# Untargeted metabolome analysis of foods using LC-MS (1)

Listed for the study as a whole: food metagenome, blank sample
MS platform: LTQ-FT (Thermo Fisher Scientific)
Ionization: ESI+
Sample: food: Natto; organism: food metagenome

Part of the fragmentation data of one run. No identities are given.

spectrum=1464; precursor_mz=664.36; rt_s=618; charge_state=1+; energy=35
mz  relative abundance
655.532  5
654.909  9
647.506  40
646.420  100
645.432  32
636.989  8
629.290  14
627.772  16
619.634  16
610.502  10
606.731  13
602.389  6
595.268  6
548.538  5
534.467  6
532.279  15
510.269  6
509.362  17
503.596  6
481.306  8
478.152  5
462.537  20
461.427  73
452.240  6
447.231  10
429.240  8
419.886  5
416.920  10
390.988  7
390.248  30
369.306  8
336.384  5
275.309  15
269.016  7
264.107  7
222.028  8

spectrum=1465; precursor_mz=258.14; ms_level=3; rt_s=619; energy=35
mz  relative abundance
241.121  12
240.124  100
223.374  2
222.116  58
214.103  1
213.111  2
195.077  4
147.083  5
139.161  2
130.013  1
129.046  36
111.124  1
83.955  5

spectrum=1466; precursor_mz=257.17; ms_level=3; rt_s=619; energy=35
mz  relative abundance
240.210  13
239.156  100
222.156  2
212.252  3
194.002  3
128.977  13

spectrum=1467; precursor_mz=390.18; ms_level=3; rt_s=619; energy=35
mz  relative abundance
372.292  100
354.161  4
345.932  12
336.102  11
329.384  15
319.232  54
256.407  4
190.180  30
172.978  37
171.996  40
155.072  5
127.122  9

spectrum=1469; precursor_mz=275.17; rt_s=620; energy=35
mz  relative abundance
266.039  2
258.156  100
257.285  58
240.188  6
239.146  5
146.951  12
130.044  3
128.999  13

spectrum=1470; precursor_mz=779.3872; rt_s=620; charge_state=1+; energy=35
mz  relative abundance
761.539  5
760.463  4
742.295  2
734.536  1
682.482  2
663.540  1
659.808  1
652.805  2
650.696  2
634.365  3
614.621  2
606.391  3
541.321  2
535.494  2
521.439  4
518.340  2
513.852  1
503.096  2
444.269  1
443.334  3
407.356  1
390.258  100
373.312  1
372.122  5
299.859  1

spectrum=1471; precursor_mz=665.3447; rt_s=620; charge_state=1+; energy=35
mz  relative abundance
648.533  2
647.467  7
646.448  5
629.262  1
611.541  1
606.945  1
461.320  1
457.151  1
404.225  2
391.243  3
390.316  100
372.300  2
276.233  3
275.221  7

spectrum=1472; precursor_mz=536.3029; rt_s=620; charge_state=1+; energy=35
mz  relative abundance
528.322  21
526.977  21
525.347  14
519.366  35
518.350  94
517.354  100
515.142  11
509.175  7
506.414  7
501.432  23
500.288  50
499.332  11
491.593  6
482.279  10
472.484  8
456.224  7
455.159  10
447.220  11
431.311  10
421.223  7
416.240  6
407.231  11
404.334  28
390.223  86
389.131  36
388.214  12
381.259  5
372.255  9
371.162  10
353.706  10
336.271  8
276.204  31
275.288  15
266.187  7
262.229  9
261.178  31

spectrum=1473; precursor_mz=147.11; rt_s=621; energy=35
mz  relative abundance
130.010  100
129.156  14
84.022  1

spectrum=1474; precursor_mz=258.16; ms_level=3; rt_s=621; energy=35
mz  relative abundance
241.184  8
240.124  100
223.158  1
222.100  54
214.145  2
213.091  4
195.064  6
147.048  7
130.059  1
129.056  32
84.002  4

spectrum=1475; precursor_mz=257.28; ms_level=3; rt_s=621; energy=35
mz  relative abundance
240.166  16
239.142  100
222.143  4
212.201  3
196.240  1
194.124  3
128.993  13

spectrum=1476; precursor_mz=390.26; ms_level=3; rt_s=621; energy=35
mz  relative abundance
373.317  8
372.213  100
355.344  51
354.170  41
328.143  2
319.276  58
310.375  6
301.209  10
262.267  3
261.042  3
256.104  6
243.847  5
240.246  8
226.163  12
190.194  20
172.940  8
172.007  19
156.627  7
126.973  3

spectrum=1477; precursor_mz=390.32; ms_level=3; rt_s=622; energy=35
mz  relative abundance
372.457  100
319.215  67
189.905  65

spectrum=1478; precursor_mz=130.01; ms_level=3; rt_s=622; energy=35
mz  relative abundance
83.898  100

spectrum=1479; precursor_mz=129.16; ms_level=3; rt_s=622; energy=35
mz  relative abundance
111.112  4
100.957  22
84.002  100

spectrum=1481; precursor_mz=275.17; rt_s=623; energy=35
mz  relative abundance
269.278  1
265.995  4
258.184  100
257.189  51
240.201  5
239.150  5
147.036  13
129.969  3
129.016  14

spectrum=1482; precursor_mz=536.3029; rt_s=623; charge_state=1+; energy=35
mz  relative abundance
527.029  7
519.433  15
518.429  45
517.456  44
516.594  3
510.147  3
508.683  5
501.232  5
500.323  22
499.383  4
482.261  14
463.701  4
445.209  3
421.302  4
408.010  8
406.800  8
404.191  10
390.260  100
389.400  16
388.378  3
373.077  2
372.270  4
354.346  3
348.172  3
319.342  12
313.061  3
301.283  5
277.303  5
276.185  11
275.169  10
262.199  12
261.180  10
260.156  4
259.263  3
257.259  4
194.944  2

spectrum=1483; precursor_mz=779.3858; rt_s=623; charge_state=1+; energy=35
mz  relative abundance
762.375  11
761.483  100
760.844  22
744.621  9
743.309  12
726.276  4
715.471  39
703.099  5
697.402  8
694.375  9
692.244  7
691.222  4
690.297  17
674.425  9
650.441  2
634.228  3
633.472  14
617.575  5
614.426  2
604.378  2
594.295  2
560.539  4
541.363  7
540.661  3
536.499  16
504.387  5
497.185  6
444.260  11
390.102  16
388.673  11
383.051  3
322.304  3
298.333  9
289.073  3

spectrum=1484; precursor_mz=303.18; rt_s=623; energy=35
mz  relative abundance
294.314  2
286.189  100
285.217  30
269.244  7
268.120  10
267.194  20
258.241  1
252.075  1
251.098  2
244.270  6
241.241  1
226.110  2
225.007  2
175.104  4
158.005  2
156.968  12
147.116  1
139.964  3
111.938  1

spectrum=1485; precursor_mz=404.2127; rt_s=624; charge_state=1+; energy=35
mz  relative abundance
395.268  1
387.273  56
386.326  100
385.432  16
370.358  1
369.303  5
368.299  7
351.269  4
289.239  3
276.177  12
272.263  2
271.237  3
259.102  3
258.069  58
254.118  1
241.085  8
240.074  37
223.119  5
222.139  5
213.048  1
212.064  2
147.004  1
129.081  3

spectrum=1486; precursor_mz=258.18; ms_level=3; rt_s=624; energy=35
mz  relative abundance
241.100  9
240.155  100
223.190  2
222.154  56
214.251  2
212.999  2
195.025  3
157.086  2
147.019  5
129.958  1
128.960  30
83.910  3

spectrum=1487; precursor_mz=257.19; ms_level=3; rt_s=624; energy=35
mz  relative abundance
248.159  1
240.184  18
239.101  100
222.286  1
212.175  5
194.116  2
128.944  12

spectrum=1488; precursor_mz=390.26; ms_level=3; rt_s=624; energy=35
mz  relative abundance
372.329  100
355.287  10
329.291  26
328.078  5
324.701  12
319.196  74
310.168  9
301.305  16
284.038  5
256.006  25
218.082  13
201.087  6
189.986  39
176.863  12
173.035  15
172.017  22
128.017  8

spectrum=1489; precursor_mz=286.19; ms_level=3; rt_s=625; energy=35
mz  relative abundance
269.179  100
268.111  29
252.166  14
251.149  18
244.379  1
243.345  3
241.156  10
240.149  3
227.075  48
226.036  26
211.055  1
209.069  4
208.096  16
191.171  1
158.030  21
157.039  7
154.031  2
139.895  2
116.077  2
111.977  1

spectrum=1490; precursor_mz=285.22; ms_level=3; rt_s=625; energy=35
mz  relative abundance
269.239  15
268.167  30
267.169  100
251.217  9
250.239  2
249.127  2
241.223  1
234.338  1
227.193  3
226.264  5
225.242  5
209.231  3
208.188  7
157.980  4
157.025  4
116.225  1

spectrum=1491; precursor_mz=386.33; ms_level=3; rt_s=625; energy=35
mz  relative abundance
370.311  12
369.270  53
368.234  100
359.298  1
352.407  2
351.639  5
350.772  3
350.163  6
324.448  1
315.376  8
314.272  7
309.029  1
281.185  2
276.182  1
272.291  2
271.228  6
268.164  2
262.996  4
258.179  42
257.004  1
255.330  2
254.152  4
241.033  5
240.057  92
239.119  7
222.146  6
212.140  12
196.289  1
195.023  1
147.038  18
139.246  2
130.056  7
129.113  5

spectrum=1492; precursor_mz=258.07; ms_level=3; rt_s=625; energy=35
mz  relative abundance
241.045  40
240.039  100
223.026  18
222.402  5
212.433  2
129.027  3

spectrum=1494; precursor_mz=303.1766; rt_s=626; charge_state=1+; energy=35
mz  relative abundance
294.267  2
286.167  100
285.172  30
269.190  8
268.140  8
267.167  17
252.131  2
251.192  2
244.241  7
241.013  2
227.108  1
226.165  1
207.129  1
175.132  5
157.998  3
157.017  12
147.047  1
140.072  2
111.891  2

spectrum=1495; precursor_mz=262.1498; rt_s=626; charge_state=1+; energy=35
mz  relative abundance
245.135  100
244.109  94
232.162  12
228.068  4
227.101  20
226.114  13
215.146  2
214.124  1
210.085  2
209.116  1
202.998  14
202.130  4
200.106  1
199.110  1
198.066  2
185.110  3
184.090  1
183.194  1
175.117  16
158.077  10
157.001  10
146.999  8
140.042  4
129.970  10
128.995  14
116.035  2
115.100  2
111.907  3
83.917  3

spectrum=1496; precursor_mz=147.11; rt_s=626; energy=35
mz  relative abundance
129.988  100
129.018  10
83.982  1

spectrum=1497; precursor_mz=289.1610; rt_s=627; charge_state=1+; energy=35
mz  relative abundance
280.016  3
272.124  100
255.247  2
254.148  2
175.077  3
157.024  2
147.062  2

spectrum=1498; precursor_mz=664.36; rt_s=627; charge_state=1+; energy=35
mz  relative abundance
655.842  9
654.924  18
647.469  72
646.547  100
645.875  95
629.384  19
628.741  13
627.965  19
611.271  10
599.162  15
586.357  16
549.388  11
548.265  12
536.444  19
535.478  51
527.490  10
520.989  30
518.356  17
509.176  14
507.494  28
483.822  10
466.217  12
462.332  72
461.198  33
460.369  12
455.169  11
444.022  16
416.314  19
403.328  16
400.360  13
390.332  14
372.302  12
362.244  11
333.297  9
280.204  17
265.843  10

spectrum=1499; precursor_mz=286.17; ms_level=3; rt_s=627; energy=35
mz  relative abundance
271.449  1
269.144  100
268.152  29
252.195  17
251.105  18
244.098  4
243.250  7
241.155  11
240.188  4
233.636  2
227.145  33
226.128  20
223.902  2
209.102  2
208.024  16
181.104  1
171.215  2
158.063  18
157.088  4
154.076  4
140.008  2

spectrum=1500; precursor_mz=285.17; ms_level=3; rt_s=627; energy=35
mz  relative abundance
269.204  10
268.197  30
267.199  100
257.230  3
252.190  2
251.166  10
250.119  3
243.040  4
240.330  2
227.219  3
226.211  5
225.153  6
224.407  1
209.023  2
208.209  5
207.136  3
205.980  2
158.225  2
157.071  8
139.946  1
127.950  1
111.957  1

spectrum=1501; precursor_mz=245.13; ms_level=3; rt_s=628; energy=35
mz  relative abundance
228.136  57
227.116  100
215.032  14
211.009  3
210.153  12
209.219  6
203.020  3
202.062  75
200.056  3
199.093  18
198.151  8
192.185  2
183.090  3
182.172  4
174.021  6
164.117  2
158.107  84
157.491  9
150.646  3
147.075  17
141.094  1
140.092  3
130.910  2
130.060  25
129.336  6
124.069  1
116.063  3
114.900  34
111.948  10
100.033  9
97.011  6
83.977  10

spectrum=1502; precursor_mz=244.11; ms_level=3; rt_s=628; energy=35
mz  relative abundance
227.137  100
226.090  28
216.260  1
214.148  10
210.111  14
209.062  9
208.060  2
202.131  2
200.224  9
199.248  1
198.506  6
196.845  6
185.073  34
183.968  6
183.031  11
166.176  6
157.103  4
155.075  1
154.125  1
141.127  7
140.124  5
138.911  2
133.207  2
129.106  3
113.912  2
111.860  6
110.977  1
69.993  3

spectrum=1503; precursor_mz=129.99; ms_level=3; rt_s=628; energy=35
mz  relative abundance
83.913  100

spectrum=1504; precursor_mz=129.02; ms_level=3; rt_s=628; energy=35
mz  relative abundance
111.915  1
111.083  4
100.947  13
83.886  100

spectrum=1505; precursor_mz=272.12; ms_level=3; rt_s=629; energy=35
mz  relative abundance
255.188  100
254.157  6
238.087  6
236.881  5
230.008  6
213.065  86
212.114  24
200.234  1
195.127  7
194.012  13
158.099  3
157.134  3
152.056  3

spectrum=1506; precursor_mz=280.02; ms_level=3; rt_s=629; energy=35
mz  relative abundance
271.691  100
270.968  46
262.287  18
235.274  20
226.843  23
222.319  10
216.365  8
172.877  15
133.941  9
128.879  19
